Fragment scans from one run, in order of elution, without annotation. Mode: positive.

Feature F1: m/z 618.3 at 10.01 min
159.0;118
191.1;141
201.0;89
227.0;87
237.1;161
315.1;999
316.1;200
317.1;332
318.1;189
333.1;904
334.1;169
335.1;465
413.0;87
465.2;104
521.2;784
522.2;641
523.2;329
524.2;161
577.3;719
578.3;371
579.3;501
580.3;94

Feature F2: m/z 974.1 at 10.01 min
159.0;85
160.0;71
227.0;584
228.0;51
244.9;50
294.9;69
362.9;314
364.9;47
430.9;263
466.5;71
494.6;999
495.6;369
496.6;112
498.9;69
566.9;69
634.9;131
702.9;182
703.9;61
709.3;61
770.8;53
838.8;151
906.8;59

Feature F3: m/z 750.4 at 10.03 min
159.0;13
227.0;41
273.1;13
362.9;17
430.9;15
653.3;20
685.4;25
686.4;20
693.4;58
694.4;30
695.4;26
708.5;15
709.3;25
709.4;999
710.4;572
711.4;431
712.4;153
713.4;45
746.8;22
747.9;23
750.4;46
750.5;13

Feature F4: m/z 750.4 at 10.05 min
227.0;24
430.9;20
447.9;19
632.4;27
653.3;21
654.3;33
685.4;46
686.4;30
693.4;44
694.4;27
695.3;47
709.3;21
709.4;999
709.5;26
710.4;491
710.6;21
711.4;590
712.4;169
713.4;51
746.8;42
747.8;20
750.4;52

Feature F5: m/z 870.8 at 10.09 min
159.0;470
226.9;999
227.9;128
265.0;103
362.9;505
404.9;103
430.9;470
465.9;101
466.5;149
498.9;188
566.9;362
593.3;221
594.3;188
634.9;196
634.9;139
702.9;190
783.8;112
830.3;122
832.3;118
838.8;159
868.6;149
868.7;157

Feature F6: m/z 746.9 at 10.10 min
101.3;26
159.0;37
215.1;23
226.9;45
263.1;21
334.1;23
495.6;21
522.6;25
547.0;23
637.3;22
653.3;42
653.9;21
655.3;26
693.3;29
694.4;34
709.4;999
709.5;25
710.1;20
710.4;393
711.4;179
744.8;44
746.8;101

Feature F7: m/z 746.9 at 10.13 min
133.0;29
226.9;65
235.0;26
331.2;21
357.3;24
446.9;26
500.9;19
521.2;28
571.2;19
579.9;20
653.3;26
666.4;27
693.3;76
694.4;35
709.1;20
709.2;20
709.4;999
710.4;382
710.7;24
711.4;192
744.8;24
746.8;104

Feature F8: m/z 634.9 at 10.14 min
107.1;80
159.0;602
161.0;80
226.1;71
226.9;999
294.9;102
327.2;115
329.2;109
330.3;68
356.3;76
362.9;646
363.9;206
430.9;689
431.0;78
432.9;78
498.9;218
535.4;68
631.4;102
632.4;68
634.5;101
634.7;81
634.9;67

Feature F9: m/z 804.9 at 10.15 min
107.0;64
146.1;422
159.0;142
201.0;67
226.9;999
228.0;70
249.2;64
294.9;132
355.9;76
359.0;64
362.9;311
397.0;94
421.0;64
430.9;188
431.9;83
432.0;65
498.9;309
535.4;65
566.9;92
634.9;65
685.4;64
801.7;81

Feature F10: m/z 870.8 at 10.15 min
91.0;106
159.0;256
226.9;999
228.0;131
335.0;103
353.1;82
362.9;334
430.9;450
431.9;93
477.9;82
498.9;127
534.3;150
559.4;89
570.9;80
592.3;118
593.3;201
702.9;122
730.0;99
807.7;82
832.3;184
854.8;80
868.6;99

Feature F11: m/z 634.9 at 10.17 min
91.0;74
133.7;66
159.0;377
226.9;999
227.9;98
230.9;58
264.3;59
282.3;66
294.9;149
295.9;56
298.3;71
327.2;98
329.2;140
355.3;64
362.9;610
410.5;70
430.9;746
498.9;328
502.5;63
566.9;68
631.4;60
634.5;64

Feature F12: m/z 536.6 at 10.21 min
110.1;31
159.0;42
227.0;51
227.0;38
254.3;28
282.3;33
282.3;30
284.3;145
285.3;49
336.9;26
354.4;53
492.5;42
502.9;41
518.6;27
520.5;38
532.8;32
533.3;32
533.8;46
534.3;30
534.5;34
534.6;53
536.6;999

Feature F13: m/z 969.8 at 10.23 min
159.0;122
216.9;87
227.0;999
294.9;85
304.2;100
309.2;85
362.9;371
401.4;93
422.9;96
430.9;352
449.3;96
453.2;98
494.6;324
495.6;115
566.9;178
669.2;87
702.9;259
771.3;87
838.8;365
901.8;91
908.9;119
969.7;148

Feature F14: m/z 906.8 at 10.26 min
132.7;74
221.1;99
226.9;999
242.1;75
244.0;77
294.9;172
301.2;85
335.2;85
362.9;291
363.9;120
369.1;77
430.9;234
431.9;90
498.9;127
566.9;228
634.9;234
635.9;107
702.9;181
732.7;92
770.8;248
838.8;87
906.8;107

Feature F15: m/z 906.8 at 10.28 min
159.0;83
227.0;999
227.9;62
233.2;52
243.1;50
245.9;54
284.0;48
294.9;165
362.9;326
371.4;56
420.9;59
430.9;247
498.9;126
566.9;123
592.3;49
634.9;127
702.9;221
703.9;75
770.8;160
838.8;75
904.5;62
904.8;50

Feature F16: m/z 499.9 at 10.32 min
88.6;28
96.4;29
159.0;247
160.0;32
162.9;43
163.0;32
195.9;31
227.0;999
227.9;33
229.0;47
229.6;26
266.4;33
294.9;54
362.9;255
363.9;25
430.9;80
432.9;35
434.9;27
456.8;34
496.6;300
497.6;129

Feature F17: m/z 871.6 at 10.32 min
67.2;86
159.0;92
164.1;94
213.1;92
226.9;999
228.0;110
259.0;88
294.9;138
362.9;118
430.9;648
498.9;104
566.9;273
592.2;90
592.3;175
593.3;209
594.3;88
601.9;92
634.9;130
702.9;102
770.9;118
867.4;98
869.7;100

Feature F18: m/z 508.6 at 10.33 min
193.4;55
227.0;52
227.1;52
242.3;46
252.9;47
256.3;90
284.3;46
365.6;69
430.9;55
439.1;63
441.3;50
505.5;44
506.5;76
508.2;48
508.4;46
508.5;47
508.6;999

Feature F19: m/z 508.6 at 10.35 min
109.1;36
196.2;40
217.1;45
222.1;42
226.2;40
227.0;46
263.2;36
269.3;39
284.3;40
284.3;45
293.2;39
302.2;36
303.9;40
332.2;40
362.1;39
375.0;37
441.3;85
491.5;37
506.5;83
506.6;69
508.4;37
508.6;999

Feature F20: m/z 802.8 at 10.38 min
91.0;100
141.1;96
146.0;116
159.0;187
211.1;100
226.9;999
229.0;134
263.1;125
294.9;194
362.9;129
430.9;370
438.6;112
498.9;190
566.9;227
582.7;100
634.9;156
635.9;100
770.8;149
770.9;136
793.6;94
799.6;198
799.8;98

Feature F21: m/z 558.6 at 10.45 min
109.4;36
159.0;55
226.9;154
230.9;36
237.2;36
294.9;39
319.5;35
329.2;34
352.9;37
354.9;31
362.9;47
420.9;74
430.9;35
436.4;42
491.0;33
492.0;39
514.4;34
526.3;44
556.3;39
556.5;33
558.5;98
558.6;999

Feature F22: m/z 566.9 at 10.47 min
159.0;317
227.0;999
228.0;68
229.0;79
239.0;71
254.3;70
294.9;323
295.9;70
296.0;71
299.0;76
301.2;76
309.1;71
313.2;130
362.9;826
363.9;143
430.9;538
431.9;129
432.9;212
498.9;224
564.6;68
566.6;114
566.6;68

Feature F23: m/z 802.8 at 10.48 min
159.0;216
226.9;999
229.2;80
279.2;128
306.9;107
326.1;94
327.3;80
329.3;117
362.9;279
363.9;84
430.9;555
474.5;88
494.6;80
498.9;107
499.9;90
566.9;291
583.0;84
634.9;132
702.9;182
792.2;88
799.7;113
802.7;128

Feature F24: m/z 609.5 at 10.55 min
75.0;74
159.0;66
185.9;86
226.9;112
268.9;71
270.3;75
271.0;71
282.3;130
338.3;68
362.9;72
364.9;66
417.9;71
515.9;74
520.6;66
570.3;68
570.4;68
572.8;71
606.7;96
606.9;69
607.1;85
609.5;999
609.7;94

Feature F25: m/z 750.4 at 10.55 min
195.1;52
226.9;129
326.9;55
362.9;64
388.8;70
436.8;49
446.9;50
479.9;51
515.9;60
653.3;59
654.3;52
662.9;50
693.4;94
709.4;999
710.4;369
711.3;51
711.4;791
712.4;208
746.8;76
747.9;118
748.9;65
750.5;92

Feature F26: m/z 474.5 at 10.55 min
168.1;69
173.1;75
184.9;77
201.0;129
210.9;69
227.0;79
308.8;69
364.2;87
471.3;153
472.3;119
472.5;48
474.3;97
474.5;999

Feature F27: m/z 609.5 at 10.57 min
130.2;67
184.9;49
200.0;67
201.0;49
227.0;127
282.3;114
320.9;60
329.2;56
331.3;66
351.2;65
362.9;78
405.0;58
447.9;65
508.5;50
508.6;54
521.6;56
569.4;81
572.7;61
606.6;58
607.5;86
609.5;999
609.7;105

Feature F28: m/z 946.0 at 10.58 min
159.0;84
226.9;305
227.1;77
247.9;89
308.9;70
362.9;153
388.8;82
410.5;70
430.9;190
431.9;89
442.3;70
453.5;70
466.5;141
467.3;87
494.1;125
494.5;78
494.6;999
495.6;248
496.6;131
498.9;106
586.5;73
645.5;71

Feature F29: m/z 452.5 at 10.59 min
82.3;54
200.2;90
226.3;46
227.0;61
228.2;107
229.2;37
250.9;65
256.3;63
257.3;47
258.3;53
298.3;39
301.2;47
329.5;79
382.3;43
452.5;999
452.6;63
452.9;50

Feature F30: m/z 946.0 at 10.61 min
83.1;102
159.0;153
227.0;327
284.9;84
336.9;131
341.1;80
362.9;205
381.3;82
428.0;89
430.9;82
452.5;87
466.5;220
494.3;78
494.6;999
494.7;91
495.6;363
496.6;113
517.1;82
676.9;82
761.8;80
804.4;87
838.9;84

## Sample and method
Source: Cyanobacteria
Acquired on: maXis
Preparation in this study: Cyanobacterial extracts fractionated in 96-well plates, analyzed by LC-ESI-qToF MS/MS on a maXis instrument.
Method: LC-ESI-qToF MS/MS, maXis
Data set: Cyanobacteria
